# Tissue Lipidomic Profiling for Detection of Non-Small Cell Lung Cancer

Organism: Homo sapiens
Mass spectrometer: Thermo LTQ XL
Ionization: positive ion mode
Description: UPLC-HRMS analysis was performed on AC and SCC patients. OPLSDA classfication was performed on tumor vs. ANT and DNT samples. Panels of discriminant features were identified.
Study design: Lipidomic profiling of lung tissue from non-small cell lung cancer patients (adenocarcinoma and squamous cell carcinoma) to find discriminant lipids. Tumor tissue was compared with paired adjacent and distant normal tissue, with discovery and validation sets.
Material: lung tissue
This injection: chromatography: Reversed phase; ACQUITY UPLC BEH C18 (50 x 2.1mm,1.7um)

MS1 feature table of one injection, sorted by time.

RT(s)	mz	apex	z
240	819.5863	3.5e6	-
241	580.4658	4.7e6	-
241	800.5731	4.1e6	-
241	754.5028	2.9e6	-
245	609.4640	4.6e6	-
245	802.5883	3.5e6	-
245	406.3262	3.5e6	-
247	363.2865	4.6e6	-
247	687.5380	3.0e6	-
251	256.2615	2.2e6	-
254	752.5755	3.2e6	-
256	722.5249	3.6e6	-
256	718.5525	3.5e6	-
256	800.5708	3.2e6	-
262	697.5171	3.8e6	-
266	389.3004	3.3e6	-
270	681.5078	3.5e6	-
273	620.4940	2.8e6	-
277	883.5215	4.0e6	-
278	538.5129	4.5e6	-
281	816.5591	4.2e6	-
281	842.5829	3.4e6	-
283	700.5634	5.0e6	-
292	339.3402	3.1e6	-
295	707.5182	4.1e6	-
298	383.3233	4.2e6	-
299	159.0385	4.7e6	-
299	185.0537	4.6e6	-
299	148.0574	4.2e6	-
300	652.5386	3.8e6	-
301	885.5316	3.3e6	-
309	810.5900	2.9e6	-
310	370.3499	2.5e6	-
315	795.5627	4.9e6	-
316	714.5329	3.1e6	-
317	797.5214	5.0e6	-
317	429.3669	3.4e6	-
318	768.5731	4.1e6	-
318	903.5671	3.1e6	-
320	761.5054	4.8e6	-
